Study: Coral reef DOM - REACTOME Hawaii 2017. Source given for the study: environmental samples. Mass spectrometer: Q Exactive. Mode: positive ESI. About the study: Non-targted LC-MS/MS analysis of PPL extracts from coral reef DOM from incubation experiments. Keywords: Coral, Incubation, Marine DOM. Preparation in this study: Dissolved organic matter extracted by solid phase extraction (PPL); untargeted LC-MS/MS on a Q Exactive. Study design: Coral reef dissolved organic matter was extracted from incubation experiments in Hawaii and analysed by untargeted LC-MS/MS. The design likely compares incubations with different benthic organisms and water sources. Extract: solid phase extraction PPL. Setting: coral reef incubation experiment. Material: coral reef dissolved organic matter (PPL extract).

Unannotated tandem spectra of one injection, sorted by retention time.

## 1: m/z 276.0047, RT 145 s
230.9475   999; 258.1483   12; 276.0050   534

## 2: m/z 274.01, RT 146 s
228.9496   999; 274.0069   517

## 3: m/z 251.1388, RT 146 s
117.0910   59; 119.0491   75; 138.0549   31; 146.0602   71; 147.0438   71; 149.0599   28; 165.0546   122; 178.0863   479; 179.0338   58; 192.1019   999; 205.1337   25; 206.0813   431; 206.1176   34; 223.1437   24; 233.0938   98; 233.1286   133; 234.1111   44; 251.1399   719

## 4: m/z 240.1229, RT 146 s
89.0598   54; 90.0631   26; 91.0543   22; 133.0858   15; 134.0892   22; 135.0441   28; 147.0442   28; 163.0390   108; 165.0547   252; 177.0546   25; 179.0332   19; 181.0495   157; 194.1170   16; 195.0653   783; 204.1021   24; 208.0969   999; 222.1126   875; 240.1230   213

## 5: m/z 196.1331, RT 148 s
79.0544   17; 91.0542   52; 93.0698   15; 119.0491   353; 121.0648   355; 133.0649   10; 135.0439   12; 137.0597   71; 151.0392   14; 151.0754   872; 164.1070   999; 178.0863   26; 178.1225   11; 196.1331   191

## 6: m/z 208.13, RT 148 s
79.0542   17; 91.0540   17; 105.0699   44; 133.0649   39; 135.0442   20; 149.0595   24; 151.0753   147; 163.0390   999; 163.0746   23; 164.0838   17; 165.0910   260; 176.1070   20; 177.0905   29; 179.1068   113; 181.0495   87; 190.0855   44; 190.1221   43; 208.1333   760

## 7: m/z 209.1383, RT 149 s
75.0443   804; 91.0389   41; 93.0546   123; 97.0648   102; 99.0804   79; 113.0596   59; 115.0754   155; 117.0910   999; 119.0492   32; 133.0859   292; 163.0388   24; 164.0165   95; 164.0423   54; 164.1070   211; 173.1172   32; 182.0271   45; 191.1279   20; 209.1369   113

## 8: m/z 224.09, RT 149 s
84.0808   28; 102.0913   26; 119.0493   11; 149.0598   32; 165.0547   13; 179.0340   999; 179.0700   480; 192.1018   78; 193.0495   33; 195.0289   24; 197.0441   13; 206.1165   18; 224.0919   429

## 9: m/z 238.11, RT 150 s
84.0808   13; 91.0542   11; 107.0491   14; 135.0440   29; 163.0391   11; 179.0343   11; 193.0497   999; 206.0811   39; 220.0957   19; 220.1315   13; 238.1075   157

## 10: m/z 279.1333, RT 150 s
122.0599   11; 124.0756   12; 131.0859   10; 149.0234   71; 163.0865   10; 216.1019   25; 217.1336   22; 219.0570   25; 219.1133   25; 233.0930   14; 233.1301   41; 234.1120   13; 235.1446   27; 247.1084   27; 261.0871   35; 261.1233   144; 262.1081   34; 279.1340   999

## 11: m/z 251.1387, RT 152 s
117.0910   41; 119.0490   74; 146.0601   80; 147.0441   77; 149.0597   24; 165.0547   172; 178.0863   478; 179.0341   44; 190.0866   25; 192.1020   999; 205.1335   27; 206.0813   461; 206.1174   36; 215.0814   29; 233.0935   95; 233.1287   154; 234.1124   37; 251.1398   640

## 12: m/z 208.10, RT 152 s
79.0548   11; 95.0494   11; 105.0698   31; 133.0653   32; 135.0443   15; 149.0598   32; 151.0755   97; 162.0910   24; 163.0390   999; 165.0912   15; 179.0339   14; 181.0497   28; 190.0497   20; 190.0860   63; 190.1216   35; 208.0966   464

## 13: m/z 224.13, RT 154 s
84.0808   19; 93.0699   11; 102.0913   16; 103.0543   11; 119.0492   23; 121.0649   16; 137.0595   18; 147.0439   15; 149.0598   64; 165.0547   33; 179.0340   999; 179.0701   873; 192.1018   236; 193.0497   24; 195.0289   26; 197.0446   13; 206.1173   48; 224.1281   138

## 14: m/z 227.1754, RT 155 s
79.0545   12; 83.0853   12; 84.0808   31; 96.0808   150; 100.1120   138; 102.0913   97; 113.1071   28; 114.0913   121; 121.0651   10; 124.0755   24; 135.0802   13; 138.0910   12; 152.0790   11; 167.0698   21; 181.0857   11; 209.1373   38; 209.1649   233; 227.1757   999

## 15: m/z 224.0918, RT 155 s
83.0493   13; 91.0541   14; 93.0698   10; 103.0542   15; 119.0492   18; 121.0649   11; 137.0597   21; 147.0441   12; 149.0598   68; 165.0547   21; 179.0341   593; 179.0702   999; 192.1018   182; 193.0495   12; 195.0290   13; 206.1175   14; 224.0920   260

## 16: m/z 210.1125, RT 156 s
119.0495   11; 128.0568   10; 148.0755   12; 149.0599   37; 164.0707   12; 164.1070   37; 165.0547   999; 165.1105   11; 178.0863   22; 179.0340   65; 179.0702   77; 192.0650   10; 192.1017   104; 210.1126   245

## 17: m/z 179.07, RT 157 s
79.0544   68; 83.0494   179; 91.0543   246; 93.0700   111; 95.0493   115; 103.0542   273; 105.0699   92; 108.0567   66; 119.0494   108; 121.0649   155; 123.0439   66; 133.0651   77; 133.1011   81; 136.0520   78; 137.0596   225; 149.0596   224; 151.0756   90; 179.0697   999

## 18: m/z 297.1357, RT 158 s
83.0493   21; 89.0056   100; 101.0597   52; 105.0005   68; 107.0163   60; 123.0107   25; 163.0424   999; 177.1158   30; 178.0358   22; 181.0528   251; 221.0843   92; 233.1307   40; 239.0950   68; 251.1392   26; 279.0952   33; 279.1307   108; 280.1159   30; 297.1397   455

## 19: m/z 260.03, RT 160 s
111.0860   14; 168.9647   46; 196.9597   200; 198.9755   27; 214.9702   160; 242.0175   999; 260.0293   67

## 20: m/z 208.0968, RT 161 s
91.0547   12; 105.0697   42; 108.0813   18; 133.0649   26; 149.0596   25; 151.0754   124; 162.0913   19; 162.1282   23; 163.0390   999; 163.0757   17; 165.0911   16; 179.0339   20; 180.1012   14; 181.0497   21; 190.0494   15; 190.0861   44; 190.1227   57; 208.0961   437

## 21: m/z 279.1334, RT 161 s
149.0235   103; 163.0869   103; 173.0966   37; 215.1191   34; 216.1030   52; 217.1337   37; 219.0581   36; 229.0969   73; 233.1291   175; 234.1128   39; 235.1448   38; 243.1134   33; 244.0963   26; 247.1077   70; 261.0862   37; 261.1240   271; 262.1068   57; 279.1343   999

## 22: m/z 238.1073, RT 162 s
84.0809   23; 91.0542   13; 102.0913   22; 107.0493   17; 135.0442   23; 192.9971   15; 193.0496   999; 206.0810   33; 220.0964   13; 220.1327   13; 238.1073   174

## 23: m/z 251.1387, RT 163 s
86.0965   31; 117.0910   67; 119.0493   64; 140.0705   86; 147.0439   77; 149.0598   41; 165.0548   146; 178.0864   462; 179.0338   64; 191.0824   39; 192.1020   999; 205.1336   39; 206.0813   470; 206.1175   31; 215.0810   38; 233.0933   207; 233.1286   182; 251.1393   902

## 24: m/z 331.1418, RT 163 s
95.0491   14; 97.0649   20; 98.0964   36; 99.0803   15; 109.0650   14; 117.0910   248; 120.9955   218; 135.0802   15; 139.0060   999; 157.0167   189; 175.1334   14; 179.0367   23; 197.0479   215; 213.0897   19; 215.0574   22; 239.1058   15; 313.0810   14; 313.1169   18

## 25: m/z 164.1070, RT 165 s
91.0542   211; 119.0492   999; 121.0647   41; 137.0597   264; 164.1071   523

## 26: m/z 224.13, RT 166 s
84.0809   31; 93.0698   18; 102.0914   26; 117.0547   11; 119.0494   13; 147.0439   13; 149.0599   172; 163.0393   19; 165.0548   28; 167.0704   24; 179.0341   999; 179.0701   489; 192.1019   158; 193.0497   39; 195.0287   29; 197.0446   14; 206.1164   17; 224.1282   152

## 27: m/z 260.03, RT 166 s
84.0808   14; 111.0860   63; 168.9647   44; 177.1149   58; 178.1225   31; 196.9597   175; 198.9756   21; 214.9522   66; 214.9706   141; 221.1651   22; 228.9487   13; 242.0176   999; 260.0319   64

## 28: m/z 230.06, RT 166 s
86.0602   15; 138.9945   11; 166.9892   31; 184.0506   17; 184.9601   71; 185.0001   495; 212.0474   999; 230.0578   260

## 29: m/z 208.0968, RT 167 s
91.0547   16; 105.0700   48; 120.0812   17; 133.0649   40; 138.0665   31; 149.0597   28; 151.0753   132; 162.0918   15; 162.1278   24; 163.0391   999; 163.0744   22; 179.0339   16; 181.0493   18; 190.0862   76; 190.1226   88; 191.1273   18; 195.0874   47; 208.0966   437

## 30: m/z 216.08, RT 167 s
125.0152   31; 153.0102   181; 155.0257   24; 171.0207   148; 184.9598   40; 185.0000   36; 198.0681   999; 216.0787   41

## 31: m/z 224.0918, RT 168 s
84.0809   30; 93.0700   15; 102.0915   27; 119.0494   14; 149.0598   147; 163.0390   14; 165.0548   24; 167.0704   20; 179.0340   999; 179.0700   365; 192.1019   141; 193.0496   66; 195.0288   17; 197.0444   15; 206.0808   13; 206.1176   14; 224.0921   409

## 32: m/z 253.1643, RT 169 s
75.0442   17; 81.0700   29; 83.0492   999; 85.0648   64; 87.0441   188; 89.0597   30; 99.0440   108; 101.0597   255; 119.0703   35; 127.0753   69; 129.0910   70; 141.0910   133; 145.0859   18; 159.1016   126; 177.1122   44; 208.1333   25; 235.1544   34; 253.1635   79

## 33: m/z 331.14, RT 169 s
115.0752   13; 117.0910   188; 120.9953   230; 139.0060   999; 157.0165   127; 175.0749   10; 179.0372   12; 197.0476   206; 215.0582   26; 313.1198   13; 313.1525   10

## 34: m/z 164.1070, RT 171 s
91.0542   213; 119.0491   999; 121.0647   38; 137.0597   265; 164.1070   480

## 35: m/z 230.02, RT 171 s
78.0466   12; 138.9946   13; 166.9893   35; 184.9598   821; 185.0000   480; 212.0474   999; 230.0180   310

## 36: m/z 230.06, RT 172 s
138.9946   13; 166.9892   36; 184.9598   678; 185.0000   482; 212.0474   999; 230.0575   242

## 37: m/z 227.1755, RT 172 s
83.0857   45; 100.1120   999; 117.1386   17; 139.0864   18; 209.1649   313; 227.1756   384

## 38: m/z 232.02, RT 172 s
84.0809   14; 102.0914   12; 126.1020   11; 168.9864   20; 186.1281   11; 186.9576   999; 186.9964   278; 214.0443   548

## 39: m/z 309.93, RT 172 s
124.1121   22; 264.8679   999; 292.0815   16; 292.1192   19; 309.9256   101

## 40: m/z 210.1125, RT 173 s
88.0758   25; 91.0543   12; 117.0548   37; 117.0911   41; 119.0493   21; 133.0647   27; 147.0440   70; 151.0753   25; 164.1070   53; 164.1186   19; 165.0548   806; 165.0909   32; 165.1099   17; 179.0341   51; 179.0700   19; 192.1020   999; 193.1436   14; 210.1127   247

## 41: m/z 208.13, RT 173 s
79.0545   29; 91.0542   36; 105.0699   119; 120.0811   30; 133.0649   118; 149.0600   21; 151.0755   381; 162.0917   17; 162.1279   32; 163.0391   999; 163.0748   48; 165.0907   25; 179.0338   22; 179.1069   17; 181.0494   23; 190.0862   56; 190.1226   169; 208.1337   434

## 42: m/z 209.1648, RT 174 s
82.0653   153; 83.0857   209; 84.0808   118; 100.1121   896; 102.0913   116; 110.0602   140; 119.0492   80; 120.0445   56; 127.0867   126; 128.0704   47; 139.0865   268; 152.0787   78; 163.0389   64; 163.0748   44; 164.0425   217; 164.1071   731; 191.1175   82; 209.1647   999

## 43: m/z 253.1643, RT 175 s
75.0443   19; 81.0700   27; 83.0492   999; 85.0648   67; 87.0441   162; 89.0597   30; 99.0440   80; 101.0597   264; 119.0704   23; 127.0754   71; 129.0910   80; 141.0910   153; 145.0860   15; 159.1017   142; 177.1123   45; 208.1332   15; 235.1544   37; 253.1633   77

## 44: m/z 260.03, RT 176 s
168.9648   50; 177.1148   17; 196.9597   195; 198.9753   30; 214.9524   20; 214.9703   150; 228.9495   19; 242.0175   999; 260.0292   70

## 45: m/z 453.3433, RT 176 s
100.1120   380; 209.1649   244; 227.1755   999

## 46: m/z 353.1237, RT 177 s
139.0733   17; 157.0840   42; 160.9882   22; 173.0961   19; 197.1151   65; 215.1065   19; 215.1258   73; 237.0403   30; 243.1012   22; 255.1567   238; 289.1088   33; 293.1098   20; 307.1249   26; 317.1057   31; 335.1218   107; 335.1604   28; 336.1089   22; 353.1257   999

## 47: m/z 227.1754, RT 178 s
83.0856   40; 100.1120   999; 117.1386   16; 139.0865   18; 209.1648   330; 227.1754   436

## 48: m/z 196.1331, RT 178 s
79.0544   5; 84.0809   221; 91.0542   16; 95.0490   6; 102.0913   280; 105.0699   49; 107.0492   35; 119.0491   128; 121.0647   6; 133.0648   192; 136.0393   6; 137.0597   31; 151.0753   15; 164.1071   376; 178.0862   13; 178.1224   43; 196.1332   999

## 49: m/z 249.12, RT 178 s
187.0866   19; 188.0942   44; 199.9612   16; 203.1181   69; 216.0896   88; 217.9712   16; 231.0039   35; 231.1129   999

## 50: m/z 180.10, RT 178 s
120.0808   116; 135.0441   999; 151.0390   17; 180.1019   267

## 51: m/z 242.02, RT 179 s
90.0464   44; 105.0696   19; 119.0492   55; 137.0597   20; 150.0914   95; 151.0761   33; 168.9647   346; 196.0981   41; 196.9597   714; 198.9753   108; 206.1545   22; 210.1396   130; 214.9703   575; 224.0921   58; 224.1402   21; 224.1651   51; 228.9495   38; 242.0176   999

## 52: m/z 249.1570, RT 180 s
99.0442   5; 187.0868   6; 188.0943   15; 199.9611   11; 203.1185   20; 216.0896   29; 217.9715   9; 231.0036   22; 231.1129   372; 249.1574   999

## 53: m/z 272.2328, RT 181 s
83.0857   12; 100.1121   487; 209.1649   276; 227.1756   999

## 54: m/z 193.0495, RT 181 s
79.0544   98; 91.0543   163; 93.0698   33; 95.0492   50; 107.0491   279; 109.0284   29; 109.0647   45; 117.0910   44; 119.0491   44; 127.0392   66; 135.0441   300; 147.0438   26; 150.0308   39; 151.0391   26; 163.0390   88; 165.0548   63; 178.0258   67; 193.0495   999

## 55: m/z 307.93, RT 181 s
84.0810   12; 102.0913   79; 236.1858   64; 262.8700   999; 307.9275   102

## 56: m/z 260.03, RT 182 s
168.9648   44; 196.9597   197; 198.9754   31; 214.9704   156; 228.9496   39; 242.0175   999; 260.0284   77

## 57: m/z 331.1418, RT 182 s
99.0804   12; 115.0755   12; 117.0910   238; 120.9954   258; 139.0060   999; 157.0167   168; 173.1283   15; 175.1331   17; 179.0371   32; 197.0479   216; 215.0584   23; 255.0900   16

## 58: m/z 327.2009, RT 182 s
81.0701   43; 83.0493   999; 85.0650   63; 87.0442   173; 89.0599   57; 99.0440   54; 101.0598   131; 127.0754   122; 129.0911   71; 141.0911   152; 143.0701   42; 145.0855   46; 157.0862   116; 159.1018   84; 251.1481   40; 309.1438   56; 310.1288   49; 327.2002   157

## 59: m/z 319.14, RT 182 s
177.1152   11; 211.0872   5; 255.1378   5; 261.1307   140; 273.1314   34; 275.1021   9; 301.0824   9; 301.1179   30; 301.1541   13; 319.1360   999

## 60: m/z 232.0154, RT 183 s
78.0466   13; 98.0712   30; 132.0591   16; 186.9577   999; 232.0155   415
